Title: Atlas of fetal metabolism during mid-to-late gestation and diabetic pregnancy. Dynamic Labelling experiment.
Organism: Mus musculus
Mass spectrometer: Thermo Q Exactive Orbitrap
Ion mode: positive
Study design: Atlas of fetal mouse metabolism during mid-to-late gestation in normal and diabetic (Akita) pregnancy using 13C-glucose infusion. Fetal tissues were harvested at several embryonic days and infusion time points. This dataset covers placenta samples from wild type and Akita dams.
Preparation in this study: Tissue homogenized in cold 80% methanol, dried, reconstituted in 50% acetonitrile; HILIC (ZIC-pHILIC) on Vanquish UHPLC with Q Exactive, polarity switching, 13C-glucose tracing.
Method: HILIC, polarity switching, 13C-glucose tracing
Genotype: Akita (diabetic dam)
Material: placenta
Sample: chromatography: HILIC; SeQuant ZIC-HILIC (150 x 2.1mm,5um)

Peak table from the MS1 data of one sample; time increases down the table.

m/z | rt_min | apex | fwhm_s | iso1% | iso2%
167.1540 | 7.68 | 1.6e4 | 23 | - | -
284.0025 | 7.68 | 1.5e4 | 23 | - | -
195.0019 | 7.68 | 1.5e4 | 26 | - | -
164.0912 | 7.68 | 1.3e4 | 17 | - | -
120.1018 | 7.68 | 1.3e4 | 148 | - | -
310.1119 | 7.68 | 1.2e4 | 20 | - | -
276.0469 | 7.68 | 1.2e4 | 20 | - | -
280.2624 | 7.68 | 9.3e3 | 120 | - | -
252.0139 | 7.68 | 8.6e3 | 14 | - | -
131.0813 | 7.68 | 8.6e3 | 14 | - | -
284.0314 | 7.68 | 8.1e3 | 37 | - | -
168.9630 | 7.68 | 7.5e3 | 20 | - | -
338.1807 | 7.68 | 7.0e3 | 14 | - | -
115.0866 | 7.74 | 3.3e4 | 17 | - | -
114.0549 | 7.74 | 2.2e4 | 20 | - | -
266.8645 | 7.74 | 2.0e4 | 23 | - | -
200.8932 | 7.74 | 1.7e4 | 39 | - | -
133.0968 | 7.74 | 1.5e4 | 17 | - | -
290.9628 | 7.74 | 1.4e4 | 14 | - | -
212.0788 | 7.74 | 1.4e4 | 57 | - | -
146.9251 | 7.74 | 1.4e4 | 40 | - | -
236.0401 | 7.74 | 1.0e4 | 13 | - | -
322.8306 | 7.74 | 8.9e3 | 20 | - | -
177.0999 | 7.74 | 8.7e3 | 13 | - | -
111.0747 | 7.74 | 4.4e3 | 23 | - | -
205.9991 | 7.80 | 3.4e4 | 17 | - | -
190.0251 | 7.80 | 3.2e4 | 14 | - | -
191.0657 | 7.80 | 2.5e4 | 20 | - | -
154.0441 | 7.80 | 2.4e4 | 17 | - | -
116.1433 | 7.80 | 1.8e4 | 17 | - | -
170.0389 | 7.80 | 1.7e4 | 14 | - | -
250.8909 | 7.80 | 1.6e4 | 20 | - | -
308.0629 | 7.80 | 1.4e4 | 17 | - | -
184.9193 | 7.80 | 1.2e4 | 30 | - | -
270.0995 | 7.80 | 1.2e4 | 17 | - | -
306.8568 | 7.80 | 1.0e4 | 17 | - | -
290.8830 | 7.80 | 9.0e3 | 17 | - | -
141.0654 | 7.80 | 9.0e3 | 23 | - | -
158.0921 | 7.80 | 6.2e3 | 13 | - | -
124.0585 | 7.80 | 4.8e3 | 27 | - | -
511.0945 | 7.85 | 5.6e4 | 20 | - | -
203.1131 | 7.85 | 4.1e4 | 17 | - | -
175.1073 | 7.85 | 3.6e4 | 17 | - | -
282.1172 | 7.85 | 2.5e4 | 20 | - | -
527.0685 | 7.85 | 2.2e4 | 13 | - | -
264.0386 | 7.85 | 2.2e4 | 17 | - | -
533.0764 | 7.85 | 2.2e4 | 17 | - | -
306.0473 | 7.85 | 1.7e4 | 23 | - | -
245.0603 | 7.85 | 1.6e4 | 17 | - | -
549.0500 | 7.85 | 1.5e4 | 13 | - | -
378.0697 | 7.85 | 1.5e4 | 17 | - | -
445.1630 | 7.85 | 1.4e4 | 44 | - | -
260.0520 | 7.85 | 1.2e4 | 17 | - | -
249.0625 | 7.85 | 5.7e3 | 20 | - | -
213.0151 | 7.91 | 7.5e4 | 23 | - | -
362.9975 | 7.91 | 4.0e4 | 13 | - | -
369.0055 | 7.91 | 3.8e4 | 17 | - | -
384.9792 | 7.91 | 2.7e4 | 13 | - | -
214.0137 | 7.91 | 2.2e4 | 13 | - | -
284.0519 | 7.91 | 2.2e4 | 20 | - | -
227.0652 | 7.91 | 1.9e4 | 17 | - | -
112.1081 | 7.91 | 1.8e4 | 94 | - | -
390.9873 | 7.91 | 1.6e4 | 14 | - | -
320.0728 | 7.91 | 1.3e4 | 17 | - | -
113.0345 | 7.91 | 1.1e4 | 17 | - | -
314.0734 | 7.91 | 1.1e4 | 20 | - | -
195.0049 | 7.91 | 9.7e3 | 20 | - | -
274.9890 | 7.91 | 8.3e3 | 50 | - | -
339.0687 | 7.91 | 8.0e3 | 17 | - | -
299.0517 | 7.91 | 6.9e3 | 17 | - | -
218.1492 | 7.97 | 7.1e4 | 17 | - | -
329.1476 | 7.97 | 6.7e4 | 17 | - | -
584.1563 | 7.97 | 5.3e4 | 23 | 18 | -
216.0137 | 7.97 | 4.4e4 | 17 | - | -
119.0580 | 7.97 | 4.4e4 | 17 | - | -
246.1552 | 7.97 | 4.3e4 | 17 | - | -
134.0809 | 7.97 | 2.3e4 | 20 | - | -
136.0478 | 7.97 | 2.1e4 | 17 | - | -
237.9957 | 7.97 | 2.0e4 | 10 | - | -
234.0243 | 7.97 | 1.9e4 | 17 | - | -
152.0217 | 7.97 | 1.7e4 | 17 | - | -
140.0104 | 7.97 | 1.7e4 | 30 | - | -
249.9981 | 7.97 | 1.5e4 | 10 | - | -
98.0602 | 7.97 | 1.3e4 | 56 | - | -
171.0047 | 7.97 | 1.1e4 | 17 | - | -
317.0620 | 7.97 | 9.7e3 | 24 | - | -
234.9169 | 7.97 | 8.6e3 | 17 | - | -
241.0480 | 7.97 | 8.4e3 | 17 | - | -
110.0965 | 7.97 | 6.6e3 | 162 | - | -
242.0780 | 7.97 | 5.7e3 | 14 | - | -
168.9457 | 7.97 | 4.7e3 | 17 | - | -
209.0681 | 8.02 | 7.7e4 | 37 | - | -
457.1666 | 8.02 | 6.3e4 | 17 | 19 | -
652.0500 | 8.02 | 5.7e4 | 14 | - | -
405.0076 | 8.02 | 4.5e4 | 20 | - | -
168.0651 | 8.02 | 4.1e4 | 20 | - | -
646.0420 | 8.02 | 3.7e4 | 14 | - | -
193.0941 | 8.02 | 3.3e4 | 24 | - | -
229.0872 | 8.02 | 3.2e4 | 17 | - | -
450.1561 | 8.02 | 2.8e4 | 14 | - | -
668.0237 | 8.02 | 2.5e4 | 14 | - | -
123.0439 | 8.02 | 1.9e4 | 17 | - | -
141.1130 | 8.02 | 1.6e4 | 220 | - | -
426.9894 | 8.02 | 1.6e4 | 13 | - | -
546.2002 | 8.02 | 1.3e4 | 47 | - | -
263.0728 | 8.02 | 1.2e4 | 24 | - | -
614.1062 | 8.02 | 1.2e4 | 13 | - | -
422.0342 | 8.02 | 1.1e4 | 13 | - | -
257.0411 | 8.02 | 1.0e4 | 13 | - | -
625.1126 | 8.02 | 7.6e3 | 17 | - | -
246.0787 | 8.02 | 7.2e3 | 14 | - | -
226.1066 | 8.02 | 5.1e3 | 84 | - | -
568.1824 | 8.08 | 6.7e4 | 27 | 23 | -
144.0651 | 8.08 | 5.0e4 | 23 | - | -
239.0307 | 8.08 | 2.9e4 | 17 | - | -
576.1909 | 8.08 | 2.5e4 | 20 | - | -
284.1707 | 8.08 | 2.5e4 | 17 | - | -
235.0914 | 8.08 | 2.0e4 | 24 | - | -
163.0602 | 8.08 | 1.9e4 | 34 | - | -
126.0548 | 8.08 | 1.9e4 | 23 | - | -
637.1337 | 8.08 | 1.6e4 | 17 | - | -
277.0939 | 8.08 | 1.4e4 | 27 | - | -
113.1091 | 8.08 | 1.1e4 | 207 | - | -
96.0446 | 8.08 | 9.5e3 | 40 | - | -
210.1065 | 8.08 | 8.4e3 | 13 | - | -
371.1242 | 8.08 | 7.1e3 | 13 | - | -
216.0655 | 8.08 | 6.1e3 | 27 | - | -
387.0976 | 8.08 | 6.0e3 | 17 | - | -
105.0700 | 8.08 | 5.3e3 | 14 | - | -
325.1115 | 8.13 | 5.7e4 | 30 | 12 | -
207.9716 | 8.13 | 4.5e4 | 17 | - | -
749.1047 | 8.13 | 4.4e4 | 17 | - | -
164.0734 | 8.13 | 3.1e4 | 17 | - | -
172.0712 | 8.13 | 3.1e4 | 20 | - | -
248.1594 | 8.13 | 2.9e4 | 13 | - | -
771.0863 | 8.13 | 2.6e4 | 17 | - | -
145.0491 | 8.13 | 2.6e4 | 30 | - | -
293.0830 | 8.13 | 2.3e4 | 14 | - | -
223.9452 | 8.13 | 2.1e4 | 14 | - | -
142.0312 | 8.13 | 1.5e4 | 20 | - | -
217.0809 | 8.13 | 1.3e4 | 17 | - | -
85.0287 | 8.13 | 1.2e4 | 34 | - | -
140.9111 | 8.13 | 1.1e4 | 13 | - | -
167.9792 | 8.13 | 9.6e3 | 17 | - | -
130.1588 | 8.19 | 6.2e4 | 26 | - | -
201.9637 | 8.19 | 3.9e4 | 26 | - | -
182.0571 | 8.19 | 3.8e4 | 13 | - | -
231.0257 | 8.19 | 3.1e4 | 23 | - | -
124.9373 | 8.19 | 2.9e4 | 47 | - | -
348.9898 | 8.19 | 2.9e4 | 17 | - | -
276.1654 | 8.19 | 2.4e4 | 30 | - | -
133.0492 | 8.19 | 2.1e4 | 20 | - | -
351.2111 | 8.19 | 1.8e4 | 13 | - | -
142.0194 | 8.19 | 1.3e4 | 17 | - | -
115.0389 | 8.19 | 1.3e4 | 30 | - | -
506.1222 | 8.19 | 1.3e4 | 13 | - | -
490.0082 | 8.19 | 1.1e4 | 13 | - | -
342.1380 | 8.19 | 1.1e4 | 23 | - | -
375.0945 | 8.19 | 1.1e4 | 20 | - | -
364.9924 | 8.19 | 1.1e4 | 17 | - | -
319.1600 | 8.19 | 9.7e3 | 13 | - | -
241.9849 | 8.19 | 9.7e3 | 17 | - | -
212.0743 | 8.19 | 8.1e3 | 40 | - | -
484.1399 | 8.19 | 8.0e3 | 13 | - | -
112.0757 | 8.19 | 7.7e3 | 83 | - | -
181.9798 | 8.19 | 7.5e3 | 17 | - | -
613.0163 | 8.19 | 5.4e3 | 13 | - | -
327.0078 | 8.25 | 6.9e4 | 23 | - | -
450.0166 | 8.25 | 6.8e4 | 20 | 11 | -
569.0535 | 8.25 | 6.1e4 | 17 | - | -
298.0956 | 8.25 | 5.2e4 | 20 | - | -
212.0860 | 8.25 | 4.9e4 | 47 | - | -
424.0626 | 8.25 | 4.0e4 | 13 | - | -
446.0445 | 8.25 | 4.0e4 | 17 | - | -
205.0345 | 8.25 | 3.4e4 | 20 | - | -
161.9922 | 8.25 | 2.9e4 | 23 | - | -
732.2906 | 8.25 | 2.8e4 | 30 | 81 | -
468.0264 | 8.25 | 2.4e4 | 20 | - | -
223.0737 | 8.25 | 1.8e4 | 17 | - | -
212.1080 | 8.25 | 1.8e4 | 40 | - | -
221.0762 | 8.25 | 1.7e4 | 23 | - | -
710.0716 | 8.25 | 1.5e4 | 13 | - | -
343.0105 | 8.25 | 1.3e4 | 20 | - | -
342.9819 | 8.25 | 1.2e4 | 20 | - | -
212.1111 | 8.25 | 1.2e4 | 37 | - | -
732.0541 | 8.25 | 1.2e4 | 13 | - | -
976.2763 | 8.25 | 1.1e4 | 30 | - | -
465.9907 | 8.25 | 1.1e4 | 13 | - | -
290.1447 | 8.25 | 1.1e4 | 13 | - | -
976.4967 | 8.25 | 9.4e3 | 30 | - | -
976.6098 | 8.25 | 8.9e3 | 20 | - | -
321.0000 | 8.25 | 8.4e3 | 13 | - | -
264.0889 | 8.25 | 8.2e3 | 13 | - | -
215.1019 | 8.25 | 6.3e3 | 71 | - | -
290.0845 | 8.25 | 6.0e3 | 33 | - | -
423.1808 | 8.25 | 5.5e3 | 23 | - | -
335.0722 | 8.30 | 7.3e4 | 20 | 10 | -
212.0839 | 8.30 | 5.7e4 | 53 | - | -
212.1049 | 8.30 | 4.9e4 | 50 | - | -
220.0029 | 8.30 | 3.8e4 | 17 | - | -
